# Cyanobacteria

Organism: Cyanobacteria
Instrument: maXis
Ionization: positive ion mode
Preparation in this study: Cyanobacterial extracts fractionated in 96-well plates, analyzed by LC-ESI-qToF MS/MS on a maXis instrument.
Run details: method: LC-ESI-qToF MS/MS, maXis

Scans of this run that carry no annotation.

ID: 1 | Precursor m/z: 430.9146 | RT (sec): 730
n	m/z	Relative intensity (%)
1	226.951	100
2	429.313	21
3	158.964	18
4	227.951	11
5	228.959	10
6	428.227	10
7	429.281	9
8	362.926	8
9	199.099	7
10	259.116	6
11	403.256	5
12	298.031	5
13	184.884	5
14	426.955	5
15	149.025	5
16	218.009	5
17	386.927	5
18	428.329	5
19	429.182	5
20	275.270	4
21	387.126	4
22	415.282	4

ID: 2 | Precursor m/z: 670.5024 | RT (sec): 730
n	m/z	Relative intensity (%)
1	670.502	100
2	558.375	29
3	446.252	22
4	667.398	15
5	226.949	7
6	559.375	7
7	668.407	7
8	668.616	7
9	430.917	6
10	122.097	5
11	401.946	5
12	469.923	5
13	334.134	5
14	158.965	5
15	447.252	4
16	316.116	4
17	362.923	4
18	560.379	3
19	629.376	3
20	265.960	3
21	434.526	3
22	561.392	3

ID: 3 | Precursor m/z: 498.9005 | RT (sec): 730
n	m/z	Relative intensity (%)
1	226.953	100
2	495.568	41
3	362.926	33
4	158.960	11
5	456.323	10
6	363.925	9
7	497.260	9
8	294.940	9
9	463.281	8
10	430.918	8
11	496.577	8
12	496.831	7
13	497.379	7
14	213.071	7
15	432.893	6
16	450.514	6
17	496.321	6
18	371.268	6
19	455.300	6
20	455.312	6
21	245.053	6
22	265.961	6

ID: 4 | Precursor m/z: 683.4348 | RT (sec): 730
n	m/z	Relative intensity (%)
1	683.433	100
2	158.962	15
3	680.622	9
4	681.420	9
5	311.299	8
6	680.348	8
7	613.336	7
8	549.362	7
9	379.911	7
10	226.953	7
11	600.526	6
12	243.938	6
13	339.982	6
14	300.993	6
15	418.977	6
16	463.538	6
17	203.061	6
18	239.215	6
19	665.834	6
20	680.572	6
21	271.115	6
22	187.111	5

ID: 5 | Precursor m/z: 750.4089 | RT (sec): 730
n	m/z	Relative intensity (%)
1	709.379	100
2	711.380	76
3	710.383	41
4	712.383	23
5	746.852	19
6	683.439	18
7	747.565	11
8	695.345	11
9	226.951	10
10	747.856	10
11	684.430	8
12	696.341	8
13	713.409	7
14	302.141	7
15	315.044	7
16	685.445	7
17	693.347	7
18	265.958	6
19	247.166	6
20	748.855	6
21	271.991	6
22	437.019	6

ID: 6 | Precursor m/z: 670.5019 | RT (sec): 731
n	m/z	Relative intensity (%)
1	670.502	100
2	558.377	44
3	559.378	20
4	446.252	17
5	226.955	10
6	334.125	7
7	667.398	7
8	560.374	6
9	447.254	5
10	430.920	5
11	668.399	5
12	362.938	4
13	158.962	4
14	316.114	4
15	311.293	4
16	364.941	3
17	469.930	3
18	668.559	3
19	315.143	3
20	428.242	3
21	221.967	2
22	446.334	2

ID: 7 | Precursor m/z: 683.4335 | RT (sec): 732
n	m/z	Relative intensity (%)
1	683.435	100
2	226.952	12
3	335.223	8
4	614.344	8
5	613.338	7
6	680.779	6
7	680.617	6
8	435.244	5
9	350.156	5
10	393.212	5
11	681.412	5
12	605.462	5
13	311.298	5
14	401.998	5
15	268.996	5
16	259.087	5
17	557.274	4
18	575.523	4
19	158.965	4
20	614.946	4
21	151.124	4
22	309.127	4

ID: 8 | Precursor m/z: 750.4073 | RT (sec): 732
n	m/z	Relative intensity (%)
1	709.381	100
2	711.381	54
3	710.381	47
4	712.383	16
5	713.385	9
6	695.338	7
7	746.843	7
8	747.860	6
9	748.848	5
10	226.949	5

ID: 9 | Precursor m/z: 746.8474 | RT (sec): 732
n	m/z	Relative intensity (%)
1	709.380	100
2	710.383	28
3	746.845	13
4	711.376	10
5	693.354	8
6	362.925	4
7	158.963	4
8	744.831	4

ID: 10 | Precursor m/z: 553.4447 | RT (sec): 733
n	m/z	Relative intensity (%)
1	551.353	100
2	199.063	40
3	550.631	28
4	312.288	21
5	181.050	20
6	312.189	18
7	265.968	14
8	311.181	13
9	313.303	10
10	466.534	10
11	551.612	9
12	492.573	9
13	287.151	8
14	551.246	8
15	271.151	7
16	226.952	7
17	551.089	7
18	182.058	7
19	338.387	7
20	391.198	7
21	200.066	6
22	482.253	6

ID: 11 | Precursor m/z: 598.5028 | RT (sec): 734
n	m/z	Relative intensity (%)
1	595.380	100
2	596.383	54
3	226.952	36
4	596.642	25
5	598.501	23
6	158.965	17
7	553.443	16
8	362.926	15
9	492.558	15
10	311.186	14
11	294.942	14
12	595.843	13
13	181.047	11
14	596.708	10
15	199.057	9
16	327.004	9
17	553.493	9
18	316.182	8
19	184.039	8
20	282.281	8
21	323.923	8
22	488.807	8

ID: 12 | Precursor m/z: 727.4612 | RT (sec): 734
n	m/z	Relative intensity (%)
1	727.460	100
2	725.516	29
3	685.434	28
4	575.419	13
5	686.438	13
6	173.077	12
7	175.047	9
8	441.160	8
9	581.439	8
10	252.878	8
11	622.421	8
12	328.726	8
13	174.079	7
14	655.949	7
15	158.962	7
16	481.286	7
17	227.958	7
18	362.929	7
19	520.998	7
20	129.990	7
21	219.065	7
22	226.956	7

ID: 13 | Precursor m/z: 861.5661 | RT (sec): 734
n	m/z	Relative intensity (%)
1	859.536	100
2	861.563	79
3	226.948	43
4	801.570	28
5	351.106	22
6	407.173	21
7	858.610	19
8	217.103	18
9	725.525	18
10	793.591	17
11	158.962	16
12	430.905	13
13	689.413	12
14	265.960	12
15	311.146	12
16	454.261	12
17	352.109	11
18	362.922	11
19	690.438	11
20	803.555	10
21	792.592	10
22	249.104	10

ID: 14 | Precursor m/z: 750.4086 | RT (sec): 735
n	m/z	Relative intensity (%)
1	709.381	100
2	711.381	54
3	710.384	46
4	712.384	18

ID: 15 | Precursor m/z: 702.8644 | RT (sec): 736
n	m/z	Relative intensity (%)
1	430.914	100
2	226.952	79
3	362.924	45
4	158.966	40
5	498.908	24
6	432.913	24
7	566.890	21
8	345.156	20
9	265.966	17
10	499.905	16
11	226.989	15
12	401.215	14
13	147.117	13
14	402.238	13
15	634.888	13
16	374.165	12
17	636.401	12
18	698.413	12
19	289.104	12
20	700.768	12
21	700.629	11
22	567.879	11

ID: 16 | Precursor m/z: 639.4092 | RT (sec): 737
n	m/z	Relative intensity (%)
1	639.409	100
2	437.481	11
3	637.404	10
4	637.536	9
5	283.269	9
6	295.979	8
7	359.260	8
8	429.314	8
9	622.396	8
10	200.945	8
11	272.904	8
12	534.545	8
13	385.229	8
14	539.387	8
15	618.370	8
16	440.420	7
17	461.094	7
18	278.964	7
19	553.299	7
20	602.625	7
21	625.558	7
22	636.553	7

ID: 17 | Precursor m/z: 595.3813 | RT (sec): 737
n	m/z	Relative intensity (%)
1	595.380	100
2	509.269	12
3	173.081	9
4	525.292	9
5	464.510	8
6	526.290	7
7	268.294	7
8	256.257	7
9	592.287	7
10	426.190	7
11	149.129	7
12	243.761	7
13	593.369	7
14	158.959	6
15	381.422	6
16	492.578	6
17	494.562	6
18	326.360	6
19	410.914	6
20	593.324	6
21	282.317	6
22	510.269	6

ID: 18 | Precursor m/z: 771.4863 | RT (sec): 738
n	m/z	Relative intensity (%)
1	771.481	100
2	639.991	13
3	469.931	13
4	262.256	11
5	503.021	10
6	498.917	10
7	598.396	10
8	753.616	10
9	226.950	10
10	217.122	9
11	769.491	9
12	712.474	9
13	769.842	9
14	227.955	8
15	551.346	8
16	223.232	8
17	477.318	8
18	768.652	8
19	747.537	8
20	769.434	8
21	566.864	7
22	430.910	7

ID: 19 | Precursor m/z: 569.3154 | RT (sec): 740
n	m/z	Relative intensity (%)
1	569.315	100
2	226.952	20
3	362.922	18
4	566.619	13
5	285.302	11
6	567.347	11
7	349.189	10
8	282.316	10
9	264.272	10
10	430.913	10
11	565.640	9
12	294.938	9
13	158.963	9
14	498.389	9
15	268.262	9
16	531.490	8
17	549.572	8
18	511.552	8
19	464.512	8
20	548.532	8
21	566.370	8
22	534.334	8

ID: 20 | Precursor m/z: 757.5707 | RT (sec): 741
n	m/z	Relative intensity (%)
1	757.567	100
2	712.382	95
3	713.386	68
4	755.450	37
5	714.400	22
6	645.446	20
7	755.607	19
8	431.253	19
9	362.921	12
10	515.387	11
11	226.948	10
12	711.383	10
13	754.510	9
14	432.237	9
15	482.478	9
16	546.371	9
17	339.263	8
18	457.809	8
19	647.434	8
20	696.344	8
21	99.078	8
22	165.018	8

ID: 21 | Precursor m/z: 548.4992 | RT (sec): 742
n	m/z	Relative intensity (%)
1	481.265	100
2	548.499	88
3	546.360	62
4	482.270	48
5	356.226	42
6	546.524	42
7	122.092	41
8	46.961	40
9	273.187	37
10	379.374	34
11	546.327	33
12	465.258	31
13	170.090	30
14	492.564	30
15	503.240	29
16	546.485	29
17	546.396	27
18	368.864	27
19	528.863	27
20	155.076	26
21	279.157	26
22	305.091	26

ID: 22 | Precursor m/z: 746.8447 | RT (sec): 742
n	m/z	Relative intensity (%)
1	709.381	100
2	710.384	30
3	711.376	11

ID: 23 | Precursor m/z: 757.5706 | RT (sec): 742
n	m/z	Relative intensity (%)
1	757.568	100
2	712.380	100
3	713.384	54
4	645.447	22
5	755.446	20
6	226.952	15
7	696.347	14
8	515.420	9
9	158.962	9
10	714.376	9
11	646.443	9
12	431.257	8
13	516.374	8
14	362.920	8
15	697.346	7
16	515.377	7
17	363.945	7
18	498.893	7
19	755.566	7
20	135.007	6
21	629.815	6
22	307.201	6

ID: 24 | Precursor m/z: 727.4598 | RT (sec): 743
n	m/z	Relative intensity (%)
1	727.461	100
2	685.432	13
3	226.949	11
4	725.580	10
5	685.509	8
6	723.356	7
7	670.922	7
8	600.340	6
9	242.926	6
10	249.912	6
11	517.297	6
12	304.976	6
13	724.669	6
14	709.388	5
15	158.969	5
16	183.063	5
17	420.873	5
18	643.070	5
19	250.957	5
20	442.297	5
21	524.834	5
22	569.323	5

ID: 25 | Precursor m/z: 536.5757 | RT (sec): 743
n	m/z	Relative intensity (%)
1	536.574	100
2	282.314	14
3	284.294	13
4	265.963	13
5	489.806	11
6	226.951	11
7	458.947	11
8	521.774	10
9	102.092	10
10	495.551	9
11	226.823	9
12	533.336	8
13	184.074	8
14	228.093	8
15	534.840	8
16	296.328	8
17	271.112	7
18	399.213	7
19	533.197	7
20	285.296	7
21	507.292	7
22	200.956	7

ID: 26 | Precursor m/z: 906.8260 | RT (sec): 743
n	m/z	Relative intensity (%)
1	226.952	100
2	362.924	36
3	634.881	30
4	903.553	29
5	904.574	29
6	770.854	29
7	702.866	18
8	158.966	14
9	294.938	12
10	492.257	12
11	258.076	11
12	635.291	10
13	265.960	10
14	500.906	10
15	227.960	10
16	333.968	10
17	575.255	9
18	772.876	9
19	904.684	9
20	129.988	9
21	736.152	9
22	498.891	9

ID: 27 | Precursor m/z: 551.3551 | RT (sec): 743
n	m/z	Relative intensity (%)
1	551.350	100
2	549.364	23
3	464.524	21
4	482.261	21
5	548.496	17
6	282.310	15
7	503.246	15
8	481.260	14
9	312.288	14
10	157.088	13
11	209.042	13
12	549.470	13
13	323.346	12
14	254.280	12
15	378.373	12
16	331.170	11
17	130.006	11
18	425.229	11
19	406.953	11
20	276.125	10
21	365.146	10
22	520.579	10

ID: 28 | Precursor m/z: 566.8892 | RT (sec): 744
n	m/z	Relative intensity (%)
1	362.927	100
2	226.951	84
3	430.913	64
4	158.963	45
5	294.939	25
6	363.935	18
7	565.334	16
8	564.601	16
9	534.347	14
10	463.280	14
11	520.643	13
12	129.992	13
13	261.167	13
14	227.950	12
15	420.461	12
16	486.263	12
17	504.244	12
18	254.289	11
19	265.959	11
20	267.959	11
21	437.239	11
22	312.337	11

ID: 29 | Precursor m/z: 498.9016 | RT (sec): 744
n	m/z	Relative intensity (%)
1	226.952	100
2	158.965	41
3	455.312	21
4	362.926	16
5	430.924	15
6	227.950	14
7	496.263	13
8	496.541	13
9	495.530	12
10	294.939	10
11	497.228	10
12	159.989	8
13	209.118	8
14	276.116	7
15	497.330	7
16	497.392	7
17	90.978	7
18	364.257	7
19	452.476	7
20	496.307	7
21	496.405	7
22	366.982	7

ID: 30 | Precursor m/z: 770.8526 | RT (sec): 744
n	m/z	Relative intensity (%)
1	226.952	100
2	430.915	46
3	362.924	43
4	634.876	35
5	702.864	25
6	498.904	22
7	770.844	22
8	566.884	17
9	227.952	16
10	294.936	13
11	363.923	11
12	158.963	11
13	244.168	10
14	768.803	10
15	605.911	9
16	261.177	9
17	263.071	9
18	272.119	9
19	276.976	9
20	366.963	9
21	567.894	9
22	636.925	8

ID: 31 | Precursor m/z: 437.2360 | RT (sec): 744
n	m/z	Relative intensity (%)
1	437.233	100
2	184.901	7
3	362.375	7
4	300.966	7
5	412.121	7
6	396.990	6
7	209.040	6
8	351.143	6
9	435.280	6
10	125.148	6
11	363.198	5
12	434.298	5
13	367.146	5
14	434.212	5
15	226.954	5
16	435.227	4

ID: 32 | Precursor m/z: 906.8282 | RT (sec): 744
n	m/z	Relative intensity (%)
1	226.951	100
2	904.572	31
3	903.562	27
4	158.965	24
5	770.849	22
6	498.909	20
7	634.874	18
8	702.858	17
9	362.925	15
10	430.909	14
11	228.951	12
12	566.890	11
13	268.845	10
14	294.938	10
15	770.902	10
16	838.831	10
17	810.630	10
18	160.095	9
19	227.955	9
20	905.218	9
21	226.890	9
22	712.978	9

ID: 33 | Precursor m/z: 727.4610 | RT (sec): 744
n	m/z	Relative intensity (%)
1	727.459	100
2	226.951	18
3	686.442	12
4	643.000	7
5	723.506	7
6	657.355	7
7	427.098	7
8	725.422	7
9	466.538	6
10	685.438	6
11	184.085	6
12	447.895	6
13	156.014	6
14	524.820	6
15	261.235	6
16	273.183	6
17	518.330	6
18	307.236	6
19	248.209	5
20	421.891	5
21	658.296	5
22	716.799	5

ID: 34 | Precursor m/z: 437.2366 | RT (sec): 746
n	m/z	Relative intensity (%)
1	437.237	100
2	320.866	8
3	245.102	5
4	435.212	5
5	197.971	5
6	252.874	5
7	210.190	5
8	321.149	5
9	391.029	5
10	434.190	4
11	301.089	4
12	239.144	4
13	304.963	4
14	85.871	4
15	371.157	4
16	331.166	4
17	434.396	4
18	228.954	4
19	395.370	4
20	435.149	4
21	434.283	3

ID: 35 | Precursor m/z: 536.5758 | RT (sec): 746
n	m/z	Relative intensity (%)
1	536.574	100
2	265.960	36
3	129.987	16
4	226.948	16
5	492.563	15
6	362.930	13
7	284.297	13
8	130.990	11
9	326.334	11
10	453.781	11
11	278.279	10
12	336.921	10
13	496.542	10
14	158.957	10
15	243.289	10
16	268.246	10
17	456.303	10
18	520.602	10
19	491.451	10
20	216.091	10
21	469.276	10
22	471.780	10

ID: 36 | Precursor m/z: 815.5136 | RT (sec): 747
n	m/z	Relative intensity (%)
1	815.509	100
2	270.978	15
3	226.954	13
4	566.885	10
5	158.971	10
6	766.219	10
7	716.810	10
8	813.551	9
9	123.099	9
10	415.887	8
11	605.908	8
12	466.534	8
13	236.976	8
14	812.541	8
15	191.087	8
16	786.866	8
17	265.962	7
18	313.175	7
19	362.926	7
20	644.915	7
21	319.048	7
22	365.805	7

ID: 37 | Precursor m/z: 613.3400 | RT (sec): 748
n	m/z	Relative intensity (%)
1	613.341	100
2	610.649	13
3	226.954	13
4	282.342	12
5	208.000	10
6	455.487	10
7	459.899	10
8	158.964	10
9	549.508	10
10	263.256	9
11	341.025	9
12	153.053	9
13	333.325	9
14	387.307	9
15	463.268	9
16	378.900	8
17	507.557	8
18	548.490	8
19	408.996	8
20	575.408	8
21	611.727	8
22	421.168	8

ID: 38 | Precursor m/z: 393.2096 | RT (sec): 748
n	m/z	Relative intensity (%)
1	393.208	100
2	226.950	17
3	158.967	8
4	391.191	6
5	149.025	6
6	121.996	4
7	344.204	4
8	189.109	4
9	391.237	3
10	268.966	3
11	391.165	3
12	346.790	3
13	367.276	3
14	130.990	3
15	255.000	3
16	390.267	2

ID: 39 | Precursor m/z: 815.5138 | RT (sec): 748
n	m/z	Relative intensity (%)
1	815.508	100
2	226.954	25
3	472.913	13
4	158.966	11
5	456.839	10
6	200.959	9
7	702.883	9
8	265.966	9
9	483.931	8
10	340.977	8
11	560.346	7
12	379.907	7
13	377.167	7
14	335.221	7
15	514.882	7
16	216.923	6
17	362.921	6
18	779.503	6
19	430.910	6
20	566.899	6
21	678.911	6
22	813.494	6

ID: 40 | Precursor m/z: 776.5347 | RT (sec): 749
n	m/z	Relative intensity (%)
1	776.535	100
2	774.879	70
3	226.952	50
4	663.407	43
5	773.484	40
6	772.483	31
7	772.563	30
8	267.091	29
9	158.962	23
10	551.282	23
11	488.917	21
12	341.168	21
13	351.155	21
14	536.867	21
15	430.907	19
16	665.419	19
17	140.973	18
18	213.803	18
19	755.240	18
20	772.882	18
21	243.935	18
22	249.072	17

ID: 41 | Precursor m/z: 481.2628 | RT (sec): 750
n	m/z	Relative intensity (%)
1	481.263	100
2	442.301	6
3	254.282	5
4	478.538	5
5	479.518	4
6	209.043	4
7	479.252	4
8	276.156	4
9	380.188	4
10	469.919	4
11	450.240	4
12	188.070	3
13	441.302	3
14	478.287	3
15	346.912	3
16	459.515	3
17	94.064	3
18	120.995	3
19	334.103	3
20	342.902	3
21	129.068	3
22	450.755	3

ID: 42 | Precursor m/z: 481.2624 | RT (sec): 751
n	m/z	Relative intensity (%)
1	481.261	100
2	441.295	21
3	479.250	12
4	442.304	9
5	226.950	8
6	237.121	8
7	469.915	8
8	363.935	7
9	209.046	6
10	256.264	6
11	123.124	6
12	146.998	5
13	479.409	5
14	245.889	5
15	264.009	5
16	304.196	5
17	431.016	5
18	181.122	5
19	240.186	5
20	287.151	5
21	343.006	5
22	479.306	5
